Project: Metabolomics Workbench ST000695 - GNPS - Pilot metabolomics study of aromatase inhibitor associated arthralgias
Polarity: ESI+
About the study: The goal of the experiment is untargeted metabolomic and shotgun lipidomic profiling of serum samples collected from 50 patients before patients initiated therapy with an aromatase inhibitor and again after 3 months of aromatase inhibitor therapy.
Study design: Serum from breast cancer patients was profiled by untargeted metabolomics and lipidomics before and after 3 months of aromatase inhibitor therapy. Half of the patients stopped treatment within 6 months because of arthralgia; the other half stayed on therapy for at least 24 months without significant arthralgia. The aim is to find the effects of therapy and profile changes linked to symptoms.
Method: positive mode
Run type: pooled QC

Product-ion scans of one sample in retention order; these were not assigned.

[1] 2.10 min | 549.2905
MZ: 59.0624 104.1083 119.0863 133.0639 184.0744 185.0783 195.0379 264.1361 398.2036 489.2431 490.2422 531.3593 531.3790 532.2769
Intensity: 10 19 21 6 40 17 12 8 10 14 53 8 7 100

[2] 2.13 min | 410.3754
MZ: 59.0628 71.0892 87.0421 113.1362 115.0793 149.0244 167.0387 197.1316 279.1521 375.2560 393.2285 393.2459 410.3804
Intensity: 27 4 4 1 6 56 11 1 7 6 13 8 100

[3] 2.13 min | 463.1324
MZ: 207.0297 223.0651 281.0428 281.0525 297.0905 299.0641 341.0176 446.1275
Intensity: 5 100 38 19 33 26 7 16

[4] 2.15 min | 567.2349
MZ: 59.0642 195.0352 195.0476 372.2356 373.2357 465.1812 466.1841 507.3343 509.3852 522.2543 532.3884 549.3256 567.2397
Intensity: 21 2 2 2 24 9 11 4 2 5 2 7 100

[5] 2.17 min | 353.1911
MZ: 55.0567 57.0719 83.0504 147.0808 147.1161 159.0213 232.9841 293.0056 311.0149 318.2905 335.2993 336.2965 336.3265 353.1890
Intensity: 2 2 10 3 5 3 4 4 4 3 2 10 1 100

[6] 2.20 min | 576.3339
MZ: 119.0860 133.0652 135.0802 235.1483 237.1632 243.1013 263.1283 307.1190 397.2018 411.1801 531.2747 576.3332
Intensity: 31 6 1 2 1 1 12 4 12 6 76 100

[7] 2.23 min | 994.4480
MZ: 321.0282 377.0938 433.1564 489.2151 506.2428 865.2925 865.3191 921.3631 977.4166 994.4541
Intensity: 3 17 35 100 33 8 3 7 11 32

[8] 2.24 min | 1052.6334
MZ: 104.1040 184.0700 489.1973 504.3412 510.3557 520.3437 522.3547 531.2634 531.2958 532.2730 532.3641 564.3101 736.1606 1052.6210
Intensity: 3 2 3 2 7 6 100 11 2 2 5 3 3 4

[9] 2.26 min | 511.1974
MZ: 86.0970 104.1085 105.1104 125.0002 184.0735 185.0777 327.2866 328.2923 434.2737 455.1371 473.1485 492.3475 493.3497 511.1977
Intensity: 1 5 1 1 20 4 1 1 1 30 2 1 8 100

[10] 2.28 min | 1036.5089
MZ: 119.0861 133.0655 263.1265 307.1193 397.2019 411.1814 489.2234 506.3642 531.2751 547.2696 548.3002 1036.5098
Intensity: 3 1 2 2 6 4 1 1 100 3 44 32

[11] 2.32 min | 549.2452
MZ: 119.0861 120.0893 133.0647 263.1297 264.1322 307.1188 308.1216 397.2024 398.2061 411.1817 412.1839 489.2229 531.2766 532.2798
Intensity: 26 9 5 6 5 2 2 3 7 2 4 4 5 100

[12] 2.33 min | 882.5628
MZ: 195.1233 350.3369 377.3270 394.3547 531.2706 532.2783 533.2834 548.3157 549.2975 550.3079 626.2885 626.3309 822.5696 882.5540
Intensity: 31 4 67 100 8 18 23 5 14 12 3 4 3 10
